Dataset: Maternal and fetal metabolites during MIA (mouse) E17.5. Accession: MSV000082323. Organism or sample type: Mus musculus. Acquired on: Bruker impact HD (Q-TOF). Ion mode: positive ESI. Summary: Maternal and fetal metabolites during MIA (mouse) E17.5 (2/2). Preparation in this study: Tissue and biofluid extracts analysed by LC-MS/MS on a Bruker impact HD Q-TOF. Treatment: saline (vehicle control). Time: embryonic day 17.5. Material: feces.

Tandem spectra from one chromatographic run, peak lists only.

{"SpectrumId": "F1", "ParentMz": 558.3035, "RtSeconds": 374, "msms": [[122.0589, 177], [140.0698, 225], [158.0803, 475], [176.0905, 258], [285.2430, 868], [286.2461, 218], [504.2675, 599], [505.2774, 149], [522.2817, 144], [558.3032, 999]]}

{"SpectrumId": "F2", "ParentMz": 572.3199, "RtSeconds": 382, "msms": [[158.0825, 56], [220.0347, 55], [274.0709, 119], [299.2165, 70], [299.2577, 999], [300.2594, 202], [518.2881, 122], [536.2963, 59], [570.4233, 61], [572.3186, 317]]}

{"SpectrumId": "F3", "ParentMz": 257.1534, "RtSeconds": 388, "msms": [[107.0853, 192], [121.1037, 163], [138.0525, 189], [182.0928, 178], [225.1303, 999], [233.1294, 326], [234.1369, 548], [237.1433, 163], [243.1427, 488], [246.1481, 796]]}

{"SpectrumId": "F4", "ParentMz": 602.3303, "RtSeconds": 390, "msms": [[140.0691, 120], [188.0890, 340], [294.0670, 126], [299.2569, 849], [300.2631, 153], [518.2899, 312], [519.2911, 134], [566.3072, 136], [584.3266, 114], [602.3316, 999]]}

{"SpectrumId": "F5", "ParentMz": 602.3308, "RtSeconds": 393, "msms": [[140.0698, 109], [152.0697, 124], [188.0899, 295], [299.2585, 731], [300.2607, 136], [500.2809, 106], [518.2901, 267], [566.3038, 146], [584.3170, 135], [602.3318, 999]]}

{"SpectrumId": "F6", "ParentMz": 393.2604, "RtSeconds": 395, "msms": [[85.0294, 106], [109.1090, 49], [119.0853, 64], [132.0621, 55], [144.1041, 61], [193.1206, 39], [355.0747, 43], [391.2473, 64], [391.3245, 90], [393.2597, 999]]}

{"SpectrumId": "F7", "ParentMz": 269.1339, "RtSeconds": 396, "msms": [[84.0809, 439], [95.0875, 511], [136.9293, 402], [167.0349, 439], [210.1356, 524], [213.9568, 999], [230.9622, 621], [235.1994, 500], [244.9546, 633], [264.9704, 402]]}

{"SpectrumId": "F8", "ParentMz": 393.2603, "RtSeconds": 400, "msms": [[95.0856, 23], [189.0955, 17], [203.1774, 22], [277.2659, 16], [359.2463, 16], [377.3127, 21], [391.2464, 288], [391.3197, 46], [391.7473, 24], [393.2593, 999]]}

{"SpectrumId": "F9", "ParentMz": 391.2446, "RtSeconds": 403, "msms": [[116.0654, 15], [156.0762, 27], [201.1475, 15], [205.1954, 13], [223.1715, 15], [348.1466, 14], [354.2773, 16], [371.2255, 17], [389.3202, 16], [391.2442, 999]]}

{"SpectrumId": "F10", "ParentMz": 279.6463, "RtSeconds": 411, "msms": [[131.0015, 341], [151.1508, 352], [172.9534, 454], [181.0179, 431], [184.0603, 443], [184.0750, 681], [234.0911, 397], [240.1008, 999], [246.9862, 386], [272.1608, 420]]}

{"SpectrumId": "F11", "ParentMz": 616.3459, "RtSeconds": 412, "msms": [[207.0069, 213], [243.0226, 215], [286.0675, 897], [287.0696, 110], [313.2737, 309], [523.3137, 90], [598.3356, 224], [613.3310, 89], [613.3696, 86], [616.3472, 999]]}

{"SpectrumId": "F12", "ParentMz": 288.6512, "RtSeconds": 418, "msms": [[154.9399, 281], [172.9554, 235], [184.0742, 999], [188.0967, 201], [191.0958, 201], [214.9389, 660], [233.0825, 230], [240.0980, 586], [258.0029, 258], [274.0133, 241]]}

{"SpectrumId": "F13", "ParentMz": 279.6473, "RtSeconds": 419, "msms": [[86.0957, 275], [104.1076, 522], [136.9308, 315], [154.9411, 336], [162.9497, 422], [184.0711, 999], [198.9688, 208], [216.9791, 208], [228.9778, 321], [240.0971, 321]]}

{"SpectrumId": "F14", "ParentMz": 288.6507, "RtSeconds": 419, "msms": [[97.0658, 310], [136.9286, 310], [184.0694, 559], [187.0991, 330], [214.9298, 350], [239.1649, 320], [240.0950, 999], [241.0769, 320], [256.7157, 320], [264.1748, 390]]}

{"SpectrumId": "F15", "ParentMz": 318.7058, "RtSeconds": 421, "msms": [[173.0207, 146], [201.1623, 159], [257.1637, 209], [286.6880, 161], [296.1866, 148], [307.1968, 999], [307.6975, 531], [308.2004, 164], [316.2022, 310], [316.6982, 199]]}

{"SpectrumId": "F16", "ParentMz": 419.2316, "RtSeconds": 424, "msms": [[151.0738, 65], [333.1561, 71], [357.1633, 79], [371.1756, 76], [386.2002, 273], [387.2043, 56], [401.2212, 335], [417.2088, 75], [417.3548, 68], [419.2328, 999]]}

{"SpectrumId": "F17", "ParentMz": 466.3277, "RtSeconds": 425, "msms": [[86.0969, 52], [104.1058, 270], [124.9969, 55], [149.0968, 80], [184.0718, 109], [189.1320, 31], [217.1422, 33], [240.1012, 34], [329.2892, 29], [466.3304, 999]]}

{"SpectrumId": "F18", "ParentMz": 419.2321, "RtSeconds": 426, "msms": [[137.0481, 194], [188.1182, 158], [213.1727, 174], [359.1769, 149], [385.1934, 210], [401.2172, 564], [402.2336, 155], [403.2384, 365], [404.2413, 155], [419.2321, 999]]}

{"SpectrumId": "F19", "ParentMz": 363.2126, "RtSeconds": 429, "msms": [[179.8287, 43], [189.1594, 48], [226.1688, 61], [233.1277, 48], [256.2655, 45], [307.1369, 40], [308.2981, 47], [349.3299, 64], [361.2296, 109], [363.2131, 999]]}

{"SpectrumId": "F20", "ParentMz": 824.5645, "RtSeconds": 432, "msms": [[282.2737, 37], [313.2718, 370], [314.2765, 94], [353.2609, 27], [393.2462, 44], [436.2838, 49], [454.2936, 999], [455.2946, 207], [456.2972, 39], [822.0184, 28]]}

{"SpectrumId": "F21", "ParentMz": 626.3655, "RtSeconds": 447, "msms": [[207.0067, 90], [243.0250, 69], [286.0679, 511], [292.3011, 172], [293.3044, 102], [310.3107, 150], [390.2767, 69], [534.3243, 182], [542.3205, 96], [626.3684, 999]]}

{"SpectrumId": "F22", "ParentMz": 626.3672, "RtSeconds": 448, "msms": [[188.0887, 72], [207.0049, 116], [286.0688, 640], [292.3012, 281], [310.3118, 109], [534.3165, 209], [542.3298, 108], [608.3583, 63], [623.0388, 81], [626.3680, 999]]}

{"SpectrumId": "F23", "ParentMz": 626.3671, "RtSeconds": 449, "msms": [[207.0055, 48], [243.0258, 96], [286.0652, 809], [287.0720, 105], [292.2995, 236], [293.3006, 82], [310.3117, 57], [534.3188, 215], [623.0351, 69], [626.3647, 999]]}

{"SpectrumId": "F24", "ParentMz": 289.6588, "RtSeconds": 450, "msms": [[123.1154, 726], [124.9974, 545], [184.0699, 999], [214.9382, 696], [240.0969, 968], [252.1023, 500], [255.9977, 954], [265.1102, 500], [279.1309, 500], [279.1682, 772]]}

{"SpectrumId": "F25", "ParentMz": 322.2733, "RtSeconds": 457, "msms": [[81.0699, 226], [109.1017, 182], [121.0986, 310], [135.1165, 259], [201.1697, 237], [261.2160, 255], [263.2341, 208], [288.1733, 179], [304.2635, 208], [322.2762, 999]]}

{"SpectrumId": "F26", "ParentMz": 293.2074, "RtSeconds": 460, "msms": [[136.9283, 138], [190.9596, 55], [193.1567, 67], [219.0031, 57], [262.9599, 71], [265.1368, 69], [269.1049, 77], [277.2041, 81], [277.2418, 57], [293.2086, 999]]}

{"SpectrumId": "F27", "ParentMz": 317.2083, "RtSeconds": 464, "msms": [[81.0695, 223], [216.1329, 195], [253.1376, 170], [274.1503, 215], [286.1596, 215], [291.1263, 198], [306.1895, 223], [306.6883, 215], [315.1959, 234], [317.2045, 999]]}

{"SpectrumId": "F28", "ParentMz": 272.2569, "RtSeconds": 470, "msms": [[95.0862, 68], [131.1596, 70], [192.9585, 68], [243.1579, 68], [244.0371, 75], [244.2630, 416], [245.2684, 68], [254.2516, 172], [260.1644, 82], [272.2599, 999]]}

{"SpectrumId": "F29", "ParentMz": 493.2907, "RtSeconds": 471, "msms": [[155.0089, 165], [184.0720, 84], [229.0466, 114], [313.2742, 79], [339.2911, 999], [340.2887, 112], [455.3131, 100], [475.2786, 241], [490.3822, 71], [491.2742, 260]]}

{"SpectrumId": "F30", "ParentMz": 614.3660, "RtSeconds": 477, "msms": [[122.0587, 73], [140.0692, 96], [158.0803, 230], [176.0909, 136], [319.2232, 999], [320.2283, 151], [341.3060, 539], [342.3065, 101], [560.3347, 261], [614.3669, 646]]}

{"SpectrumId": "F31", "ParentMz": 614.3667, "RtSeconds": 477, "msms": [[122.0570, 82], [158.0804, 182], [176.0901, 81], [294.0747, 72], [319.2225, 999], [320.2289, 131], [341.3047, 498], [342.3109, 102], [560.3318, 225], [614.3659, 468]]}

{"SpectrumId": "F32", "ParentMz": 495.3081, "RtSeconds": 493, "msms": [[95.0870, 51], [98.9843, 212], [109.1004, 47], [140.0677, 59], [155.0096, 999], [173.0209, 252], [229.0464, 409], [247.0580, 138], [493.3213, 61], [495.3094, 630]]}

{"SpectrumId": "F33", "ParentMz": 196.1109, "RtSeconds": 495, "msms": [[93.0611, 99], [95.0872, 153], [107.0870, 145], [121.0974, 91], [124.1245, 85], [131.0047, 562], [149.0118, 573], [159.1171, 128], [167.0230, 573], [196.1093, 999]]}

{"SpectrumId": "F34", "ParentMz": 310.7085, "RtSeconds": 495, "msms": [[175.1502, 63], [215.1836, 67], [231.1606, 119], [240.1615, 545], [249.1665, 234], [292.2585, 169], [299.1993, 999], [299.7013, 311], [300.2055, 62], [308.2069, 310]]}

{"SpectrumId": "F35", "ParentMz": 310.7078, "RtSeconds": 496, "msms": [[97.9910, 102], [231.1569, 117], [240.1630, 564], [249.1661, 213], [258.1724, 66], [292.2645, 97], [299.2004, 999], [299.7030, 301], [308.2064, 301], [308.7063, 124]]}

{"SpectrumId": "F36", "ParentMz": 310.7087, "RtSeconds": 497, "msms": [[97.9913, 131], [231.1601, 214], [240.1632, 605], [249.1702, 255], [287.6880, 105], [296.6987, 154], [299.1995, 999], [299.7024, 385], [308.2055, 244], [308.7023, 121]]}

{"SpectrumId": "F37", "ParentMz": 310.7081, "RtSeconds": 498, "msms": [[97.9906, 84], [205.1410, 72], [231.1589, 147], [240.1623, 669], [247.1518, 59], [249.1671, 216], [287.6922, 160], [299.2005, 999], [299.7005, 312], [308.2044, 262]]}

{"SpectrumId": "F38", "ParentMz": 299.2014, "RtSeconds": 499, "msms": [[95.0866, 95], [113.0973, 122], [135.1138, 91], [231.1518, 122], [240.1628, 278], [249.1700, 124], [282.2516, 82], [297.2424, 84], [297.3272, 171], [299.2048, 999]]}

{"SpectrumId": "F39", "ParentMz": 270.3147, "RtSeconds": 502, "msms": [[113.1294, 38], [154.9368, 56], [155.0126, 49], [155.0817, 37], [189.0187, 51], [236.9987, 40], [239.1218, 118], [257.1389, 46], [261.8859, 41], [270.3164, 999]]}

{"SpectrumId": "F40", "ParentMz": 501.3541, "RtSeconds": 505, "msms": [[172.0077, 14], [201.0383, 15], [271.1370, 15], [470.3248, 15], [481.3332, 13], [498.2672, 16], [498.3214, 28], [499.2647, 33], [499.3258, 128], [501.3560, 999]]}

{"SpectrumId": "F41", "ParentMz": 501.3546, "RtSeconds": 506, "msms": [[95.0864, 57], [177.0522, 57], [190.1315, 60], [218.1654, 55], [219.1339, 64], [478.3148, 79], [481.3521, 59], [498.3617, 131], [499.3279, 999], [501.3537, 986]]}

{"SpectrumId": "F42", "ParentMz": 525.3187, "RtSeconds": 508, "msms": [[98.9825, 37], [104.1049, 64], [155.0111, 59], [184.0715, 175], [353.3056, 999], [354.3087, 264], [489.2990, 66], [507.3095, 77], [522.3530, 34], [523.3414, 35]]}

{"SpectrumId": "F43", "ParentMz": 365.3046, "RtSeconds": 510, "msms": [[123.0436, 999], [223.0920, 74], [319.2256, 220], [320.2131, 55], [347.2961, 376], [348.3010, 103], [363.2157, 58], [363.2555, 65], [363.2845, 72], [365.3029, 793]]}

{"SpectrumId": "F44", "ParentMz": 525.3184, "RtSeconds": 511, "msms": [[142.0280, 26], [155.0090, 69], [184.0717, 61], [247.0570, 25], [341.3078, 26], [353.3038, 999], [354.3094, 199], [433.2740, 27], [489.2942, 106], [507.3098, 103]]}

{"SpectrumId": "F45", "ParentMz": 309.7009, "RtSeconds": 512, "msms": [[97.9904, 88], [119.0893, 105], [161.1347, 81], [239.1550, 344], [248.1636, 210], [266.1725, 165], [298.1926, 999], [298.6943, 407], [299.1966, 175], [307.1958, 178]]}

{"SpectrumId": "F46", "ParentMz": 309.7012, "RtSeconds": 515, "msms": [[230.1487, 446], [239.1551, 774], [248.1612, 580], [286.6852, 182], [295.6859, 320], [298.1929, 991], [298.6978, 999], [299.7024, 178], [307.2017, 513], [308.1956, 229]]}

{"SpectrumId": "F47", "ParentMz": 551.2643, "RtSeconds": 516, "msms": [[423.2548, 46], [435.2134, 43], [451.2538, 76], [523.2739, 146], [524.2652, 57], [531.3267, 55], [548.3710, 42], [548.4142, 43], [549.3416, 48], [551.2648, 999]]}

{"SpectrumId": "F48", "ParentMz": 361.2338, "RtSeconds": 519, "msms": [[81.0682, 52], [133.0639, 87], [137.0575, 46], [149.8203, 50], [161.1371, 59], [204.0518, 53], [223.0958, 46], [267.2703, 68], [359.2910, 85], [361.2341, 999]]}

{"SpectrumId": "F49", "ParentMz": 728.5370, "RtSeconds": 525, "msms": [[243.1421, 53], [337.2040, 78], [374.2581, 384], [374.7596, 189], [375.2593, 50], [377.2657, 999], [378.2693, 187], [551.3973, 199], [551.8979, 161], [552.4005, 54]]}

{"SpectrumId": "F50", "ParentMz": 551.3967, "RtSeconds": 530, "msms": [[131.0013, 44], [197.1194, 77], [206.1235, 71], [243.1425, 53], [319.1948, 65], [337.2039, 261], [374.2577, 999], [374.7599, 475], [375.2592, 98], [551.3982, 143]]}

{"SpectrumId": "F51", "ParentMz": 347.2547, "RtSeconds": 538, "msms": [[95.0838, 28], [123.0405, 28], [190.0708, 38], [217.0844, 35], [234.9850, 27], [327.2350, 28], [337.1953, 34], [340.0818, 27], [345.3264, 30], [347.2550, 999]]}

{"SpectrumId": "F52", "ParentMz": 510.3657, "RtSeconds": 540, "msms": [[142.0257, 999], [143.0310, 62], [147.1175, 54], [161.1334, 67], [201.1646, 66], [365.3200, 167], [366.3189, 56], [369.3485, 574], [370.3504, 56], [510.3584, 143]]}

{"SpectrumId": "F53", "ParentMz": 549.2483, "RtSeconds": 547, "msms": [[184.0731, 28], [421.2355, 50], [433.2006, 85], [434.2025, 29], [447.2169, 43], [461.1999, 58], [493.2592, 34], [521.2508, 126], [522.2474, 36], [549.2500, 999]]}

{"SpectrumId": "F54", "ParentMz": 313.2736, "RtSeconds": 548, "msms": [[85.1023, 121], [95.0851, 101], [109.1025, 84], [113.1318, 96], [131.1095, 86], [225.2287, 99], [239.2404, 89], [257.2459, 111], [275.2577, 84], [313.2757, 999]]}

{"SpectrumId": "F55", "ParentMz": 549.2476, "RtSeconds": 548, "msms": [[184.0713, 143], [391.1880, 53], [406.2119, 55], [420.2262, 67], [433.2025, 128], [448.2281, 56], [461.1920, 62], [493.2632, 64], [521.2547, 186], [549.2484, 999]]}

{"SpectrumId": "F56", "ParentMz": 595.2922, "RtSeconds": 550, "msms": [[433.2092, 37], [435.2602, 33], [448.2189, 46], [462.2409, 53], [462.2756, 29], [463.2523, 55], [535.2741, 150], [536.2722, 65], [566.2486, 37], [595.2941, 999]]}

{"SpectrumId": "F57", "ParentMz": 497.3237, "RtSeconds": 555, "msms": [[98.9848, 153], [155.0091, 551], [173.0215, 298], [229.0443, 373], [249.2570, 100], [322.3449, 107], [453.3355, 174], [494.3568, 208], [495.3221, 303], [497.3275, 999]]}

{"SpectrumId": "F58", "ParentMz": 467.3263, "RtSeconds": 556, "msms": [[123.0420, 384], [140.0646, 349], [144.0794, 331], [146.0560, 323], [159.0923, 934], [188.0697, 999], [205.0943, 903], [339.2849, 353], [465.2971, 358], [467.3212, 694]]}

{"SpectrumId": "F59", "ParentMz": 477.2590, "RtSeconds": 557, "msms": [[109.0995, 22], [137.0591, 27], [145.0271, 20], [163.1456, 22], [177.0529, 148], [432.2269, 24], [433.2032, 31], [475.2797, 23], [475.2991, 28], [477.2609, 999]]}

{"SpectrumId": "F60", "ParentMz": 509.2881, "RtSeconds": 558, "msms": [[142.0252, 158], [331.2152, 23], [346.2616, 30], [348.2580, 35], [348.7638, 31], [350.2559, 45], [369.3481, 44], [506.4249, 30], [507.3830, 21], [509.2883, 999]]}

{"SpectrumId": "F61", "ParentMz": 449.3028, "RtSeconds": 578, "msms": [[98.9838, 140], [123.1175, 97], [127.0152, 111], [137.0553, 59], [155.0099, 517], [183.0417, 999], [201.0495, 177], [409.3442, 191], [447.2814, 74], [449.2999, 305]]}

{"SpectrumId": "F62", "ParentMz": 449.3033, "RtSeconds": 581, "msms": [[98.9838, 79], [155.0093, 559], [183.0397, 999], [201.0504, 245], [245.1901, 87], [345.2084, 63], [409.3453, 226], [410.3508, 99], [447.2728, 136], [449.3041, 415]]}

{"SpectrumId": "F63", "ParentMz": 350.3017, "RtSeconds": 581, "msms": [[180.0584, 34], [209.0984, 28], [219.9494, 28], [296.2030, 29], [306.1747, 28], [324.1604, 26], [333.2864, 26], [337.2072, 28], [345.7209, 31], [350.3024, 999]]}

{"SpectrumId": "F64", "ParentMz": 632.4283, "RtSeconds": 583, "msms": [[173.0194, 51], [198.0513, 111], [216.0630, 999], [217.0680, 70], [417.3690, 27], [538.5324, 38], [539.5318, 23], [632.4333, 83]]}

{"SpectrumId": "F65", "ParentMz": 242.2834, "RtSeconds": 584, "msms": [[85.1063, 100], [107.0511, 67], [172.9756, 70], [174.9594, 53], [176.8976, 78], [188.1781, 53], [198.0970, 78], [214.8723, 56], [238.9153, 59], [242.2811, 999]]}

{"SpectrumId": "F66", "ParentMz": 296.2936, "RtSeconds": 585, "msms": [[109.0937, 77], [142.1187, 77], [251.1638, 231], [252.1694, 77], [283.1909, 124], [289.6827, 101], [290.1925, 92], [292.1923, 109], [292.6951, 218], [296.2938, 999]]}

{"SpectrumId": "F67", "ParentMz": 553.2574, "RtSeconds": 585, "msms": [[117.9604, 25], [419.1916, 25], [528.9599, 29], [537.0014, 90], [537.9899, 31], [550.3818, 26], [550.4399, 35], [550.6207, 26], [551.4012, 24], [553.2571, 999]]}

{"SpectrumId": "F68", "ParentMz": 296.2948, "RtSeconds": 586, "msms": [[81.0723, 101], [156.1409, 85], [212.1319, 88], [247.2391, 126], [251.1450, 88], [255.2308, 96], [280.0280, 115], [292.1927, 246], [292.6959, 90], [296.2939, 999]]}

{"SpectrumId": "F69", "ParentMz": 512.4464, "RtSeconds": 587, "msms": [[124.9976, 26], [137.0624, 23], [155.0136, 35], [183.0046, 20], [183.0392, 23], [190.1208, 20], [337.3604, 48], [363.1962, 20], [510.4303, 125], [512.4445, 999]]}

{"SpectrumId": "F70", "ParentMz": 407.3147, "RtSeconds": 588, "msms": [[95.0874, 48], [123.0437, 806], [189.1664, 65], [203.1783, 48], [333.2773, 96], [361.2743, 999], [362.2758, 228], [389.3371, 65], [405.2937, 51], [407.3134, 650]]}

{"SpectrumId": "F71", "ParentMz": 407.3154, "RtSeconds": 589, "msms": [[105.0700, 47], [122.0972, 65], [123.0432, 999], [163.0751, 89], [333.2785, 145], [343.2619, 61], [361.2730, 966], [362.2767, 188], [389.3060, 61], [407.3144, 628]]}

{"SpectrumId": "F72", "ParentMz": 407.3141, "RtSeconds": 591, "msms": [[105.0691, 66], [123.0430, 922], [149.0969, 82], [203.1826, 77], [217.1876, 69], [333.2833, 143], [361.2732, 999], [362.2776, 201], [405.2432, 77], [407.3173, 579]]}

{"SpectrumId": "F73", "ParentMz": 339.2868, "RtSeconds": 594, "msms": [[95.0822, 80], [121.1075, 79], [133.0619, 46], [147.1169, 49], [163.1013, 43], [181.1198, 43], [231.1592, 46], [337.1061, 156], [337.2714, 898], [339.2880, 999]]}

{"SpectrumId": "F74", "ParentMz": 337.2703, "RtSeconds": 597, "msms": [[83.0871, 82], [145.0984, 144], [235.1469, 94], [292.1973, 227], [303.7024, 85], [304.2032, 97], [312.2311, 109], [313.2089, 112], [335.2639, 85], [337.2678, 999]]}

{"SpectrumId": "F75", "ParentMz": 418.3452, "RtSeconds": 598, "msms": [[136.0502, 40], [137.0597, 193], [163.0748, 39], [177.0898, 201], [191.1058, 30], [372.0450, 31], [400.3314, 999], [401.3351, 163], [416.3200, 42], [418.3407, 93]]}

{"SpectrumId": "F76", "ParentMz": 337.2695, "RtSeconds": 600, "msms": [[81.0685, 103], [83.0830, 103], [255.2361, 107], [285.2046, 82], [303.2450, 140], [313.1957, 221], [318.1712, 89], [331.2113, 410], [335.2220, 134], [337.2720, 999]]}

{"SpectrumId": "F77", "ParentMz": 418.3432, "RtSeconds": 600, "msms": [[137.0589, 117], [138.0664, 74], [150.0618, 30], [157.1020, 31], [177.0898, 213], [313.2082, 34], [400.3317, 999], [401.3358, 318], [416.3185, 66], [418.3406, 144]]}

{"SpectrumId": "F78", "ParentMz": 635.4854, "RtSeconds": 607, "msms": [[216.0636, 396], [337.2348, 67], [379.2512, 91], [538.5139, 128], [539.5309, 55], [632.4307, 167], [633.4274, 79], [633.4787, 54], [633.5032, 58], [635.4838, 999]]}

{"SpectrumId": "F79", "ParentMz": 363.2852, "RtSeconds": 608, "msms": [[83.0850, 49], [199.1353, 39], [258.8458, 50], [265.2568, 35], [283.0691, 35], [311.2954, 54], [340.7185, 52], [342.8284, 35], [361.2968, 54], [363.2849, 999]]}

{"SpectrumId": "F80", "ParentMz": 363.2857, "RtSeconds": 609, "msms": [[97.1022, 41], [173.0443, 59], [179.0313, 50], [205.0995, 50], [209.1436, 42], [310.2978, 61], [324.7179, 47], [361.0193, 42], [361.2845, 80], [363.2873, 999]]}

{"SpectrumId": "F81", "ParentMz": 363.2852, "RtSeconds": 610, "msms": [[81.0717, 74], [95.0863, 63], [201.0227, 60], [249.2460, 61], [293.1368, 63], [339.2231, 99], [361.1385, 63], [361.2758, 93], [361.3200, 63], [363.2844, 999]]}

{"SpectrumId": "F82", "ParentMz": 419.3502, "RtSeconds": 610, "msms": [[123.0416, 281], [137.0588, 859], [163.0740, 251], [177.0894, 999], [191.1039, 314], [400.3316, 122], [401.3440, 139], [403.3569, 493], [417.2933, 356], [419.3494, 212]]}

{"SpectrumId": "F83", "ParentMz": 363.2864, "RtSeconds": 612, "msms": [[82.0751, 17], [90.0488, 16], [122.9115, 16], [147.1153, 15], [321.2043, 22], [339.2221, 89], [347.1757, 19], [361.2460, 17], [361.7770, 19], [363.2867, 999]]}

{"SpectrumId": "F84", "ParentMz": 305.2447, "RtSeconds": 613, "msms": [[103.0922, 36], [105.0453, 26], [201.1225, 24], [205.1866, 40], [210.0878, 24], [213.0939, 28], [233.9296, 24], [271.2373, 39], [294.9060, 27], [305.2461, 999]]}

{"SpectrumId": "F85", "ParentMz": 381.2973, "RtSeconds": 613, "msms": [[174.9913, 90], [189.0024, 174], [203.0205, 93], [339.1790, 196], [340.1857, 95], [357.1922, 363], [358.1924, 98], [359.1861, 126], [379.2847, 84], [381.2980, 999]]}

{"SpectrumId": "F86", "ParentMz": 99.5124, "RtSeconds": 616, "msms": [[88.0753, 195], [97.0093, 804], [99.5099, 999]]}

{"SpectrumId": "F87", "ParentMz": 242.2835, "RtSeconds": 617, "msms": [[97.0936, 64], [105.0706, 66], [107.0863, 62], [111.0818, 64], [147.0473, 82], [173.1376, 69], [184.8710, 60], [223.1641, 53], [235.8957, 92], [242.2864, 999]]}

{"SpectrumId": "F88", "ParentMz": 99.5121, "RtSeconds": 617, "msms": [[96.9370, 201], [97.0102, 999], [98.0033, 118]]}

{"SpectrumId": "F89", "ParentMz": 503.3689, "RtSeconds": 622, "msms": [[403.0754, 28], [416.3738, 29], [439.1465, 34], [483.3448, 30], [485.3710, 32], [486.3457, 30], [501.2332, 26], [501.3109, 53], [501.3594, 132], [503.3687, 999]]}

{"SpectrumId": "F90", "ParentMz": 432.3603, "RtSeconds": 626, "msms": [[150.0655, 95], [151.0744, 359], [153.0537, 65], [165.0917, 55], [191.1086, 106], [203.1043, 74], [413.3383, 72], [414.3481, 999], [415.3516, 237], [432.3555, 105]]}

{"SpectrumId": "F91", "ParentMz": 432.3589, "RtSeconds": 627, "msms": [[150.0689, 214], [151.0707, 353], [191.1046, 247], [216.1306, 103], [379.2860, 93], [413.3336, 99], [414.3509, 999], [415.3536, 230], [417.2498, 107], [432.3603, 121]]}

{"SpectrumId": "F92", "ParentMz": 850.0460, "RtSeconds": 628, "msms": [[184.0783, 77], [385.2818, 45], [421.2928, 43], [510.4919, 57], [675.9839, 186], [808.0018, 999], [809.0036, 160], [846.5726, 44], [847.5457, 49], [850.0450, 372]]}

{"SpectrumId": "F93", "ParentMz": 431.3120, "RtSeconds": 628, "msms": [[151.0731, 67], [191.1065, 23], [216.1297, 53], [377.2214, 22], [411.3556, 38], [413.3715, 32], [414.3539, 201], [415.3566, 54], [429.3634, 24], [431.3133, 999]]}

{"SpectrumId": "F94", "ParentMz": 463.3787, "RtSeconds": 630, "msms": [[111.1150, 195], [137.0579, 344], [139.0743, 210], [165.0884, 999], [177.0906, 457], [265.0767, 201], [417.2596, 309], [417.3662, 265], [445.3704, 918], [463.3805, 600]]}

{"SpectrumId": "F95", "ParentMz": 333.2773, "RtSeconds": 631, "msms": [[81.0686, 190], [95.0825, 200], [109.1028, 128], [121.0633, 144], [145.1012, 144], [179.1073, 223], [191.1422, 141], [273.2521, 177], [315.2853, 154], [333.2750, 999]]}

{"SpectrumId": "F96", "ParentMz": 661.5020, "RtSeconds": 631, "msms": [[117.0872, 80], [337.2334, 873], [338.1785, 28], [338.2361, 105], [347.2543, 108], [658.4742, 45], [658.5377, 32], [659.3301, 56], [659.4799, 80], [661.4991, 999]]}

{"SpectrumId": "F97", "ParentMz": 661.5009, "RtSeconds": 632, "msms": [[186.1273, 30], [215.1456, 29], [337.2340, 836], [338.2350, 148], [347.2538, 285], [348.2624, 39], [658.5198, 36], [659.3239, 66], [659.4783, 70], [661.5034, 999]]}

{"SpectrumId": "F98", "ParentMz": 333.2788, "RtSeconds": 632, "msms": [[117.0733, 186], [123.1165, 275], [135.1193, 275], [137.1293, 204], [151.1454, 191], [181.1216, 244], [201.1516, 173], [331.2066, 218], [331.2608, 204], [333.2751, 999]]}

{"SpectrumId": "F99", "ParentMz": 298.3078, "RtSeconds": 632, "msms": [[81.0685, 25], [102.0906, 28], [151.1516, 23], [252.9374, 22], [256.2104, 25], [256.2643, 326], [257.2659, 58], [270.9275, 24], [279.1516, 28], [298.3092, 999]]}

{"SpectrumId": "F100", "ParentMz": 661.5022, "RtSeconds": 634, "msms": [[186.1237, 75], [337.2343, 512], [338.2396, 111], [347.2521, 103], [348.2524, 41], [389.2532, 45], [658.4132, 34], [658.4628, 36], [659.4944, 56], [661.5016, 999]]}

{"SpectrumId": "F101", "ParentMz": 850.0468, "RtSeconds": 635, "msms": [[148.0053, 74], [264.2055, 58], [502.2649, 73], [656.9935, 56], [675.9915, 56], [808.0005, 999], [809.0027, 156], [810.0144, 78], [848.5133, 140], [850.0521, 318]]}

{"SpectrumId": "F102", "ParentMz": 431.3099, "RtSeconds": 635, "msms": [[151.0741, 999], [188.1054, 489], [203.1210, 372], [216.1363, 735], [231.1472, 424], [375.2085, 465], [376.2047, 264], [377.2230, 296], [417.2499, 491], [431.3152, 518]]}

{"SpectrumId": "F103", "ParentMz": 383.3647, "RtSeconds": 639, "msms": [[81.0710, 211], [147.1157, 109], [149.1376, 214], [159.1118, 118], [161.1293, 171], [184.0781, 102], [219.2037, 112], [271.2114, 105], [381.2726, 143], [383.3628, 999]]}

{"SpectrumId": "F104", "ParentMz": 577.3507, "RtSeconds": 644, "msms": [[83.0877, 118], [124.9996, 78], [137.0643, 85], [202.1237, 85], [334.2408, 169], [352.2496, 265], [353.2530, 122], [395.3589, 117], [558.4664, 98], [577.3503, 999]]}

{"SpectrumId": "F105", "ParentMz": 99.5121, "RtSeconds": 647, "msms": [[74.9354, 269], [88.0030, 207], [89.0022, 207], [97.0093, 999]]}

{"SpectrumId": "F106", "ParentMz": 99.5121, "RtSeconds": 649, "msms": [[78.9982, 124], [88.0040, 529], [92.9463, 108], [97.0084, 999], [98.0049, 162]]}

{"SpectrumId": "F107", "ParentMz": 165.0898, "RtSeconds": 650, "msms": [[84.9577, 82], [119.0761, 55], [132.9570, 70], [137.0955, 70], [145.9432, 79], [165.0876, 999]]}

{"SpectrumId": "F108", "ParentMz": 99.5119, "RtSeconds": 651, "msms": [[88.0029, 160], [97.0095, 602], [97.5437, 236], [99.5116, 999]]}

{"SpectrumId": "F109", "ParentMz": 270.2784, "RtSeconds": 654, "msms": [[97.1026, 138], [158.9662, 129], [171.1331, 92], [247.2269, 74], [250.9458, 143], [251.2440, 124], [263.9637, 97], [270.2761, 999]]}

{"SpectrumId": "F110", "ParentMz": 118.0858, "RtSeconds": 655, "msms": [[78.9322, 27], [118.0858, 999]]}

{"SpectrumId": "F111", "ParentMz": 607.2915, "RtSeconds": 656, "msms": [[177.0551, 151], [431.1898, 52], [432.1923, 50], [446.1996, 68], [447.2127, 62], [460.2239, 76], [461.2306, 101], [547.2725, 190], [548.2736, 49], [607.2905, 999]]}

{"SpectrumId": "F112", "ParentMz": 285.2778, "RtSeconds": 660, "msms": [[83.0468, 56], [85.0989, 105], [89.0624, 81], [103.0742, 126], [139.1136, 41], [228.8904, 72], [251.9060, 55], [254.0056, 42], [279.9112, 51], [285.2809, 999]]}

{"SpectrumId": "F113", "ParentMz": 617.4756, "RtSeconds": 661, "msms": [[335.2192, 44], [337.2387, 45], [345.9785, 39], [348.2556, 41], [359.0286, 64], [402.9623, 40], [614.4388, 68], [615.4012, 123], [615.4586, 454], [617.4780, 999]]}

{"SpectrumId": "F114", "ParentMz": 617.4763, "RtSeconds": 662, "msms": [[223.0650, 145], [225.0415, 85], [299.0624, 85], [337.2342, 76], [359.0317, 103], [417.0394, 72], [431.0644, 113], [614.4566, 186], [615.4589, 381], [617.4757, 999]]}

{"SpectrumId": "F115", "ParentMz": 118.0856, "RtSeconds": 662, "msms": [[76.9328, 36], [118.0858, 999]]}

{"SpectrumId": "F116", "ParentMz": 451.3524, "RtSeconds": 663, "msms": [[98.9854, 54], [127.0141, 51], [155.0104, 331], [183.0417, 479], [249.2525, 56], [403.3217, 52], [431.3850, 77], [449.3040, 76], [449.3486, 69], [451.3557, 999]]}

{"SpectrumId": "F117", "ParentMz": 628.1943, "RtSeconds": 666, "msms": [[87.0447, 418], [223.0627, 222], [297.0784, 281], [299.0611, 455], [300.0612, 235], [355.0690, 695], [356.0736, 229], [371.1017, 999], [372.0997, 206], [397.3853, 392]]}

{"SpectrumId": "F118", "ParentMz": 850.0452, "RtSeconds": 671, "msms": [[245.9324, 44], [264.2704, 44], [339.9369, 41], [385.2711, 37], [675.9746, 42], [808.0001, 999], [809.0026, 157], [809.9990, 43], [847.5391, 50], [850.0479, 285]]}
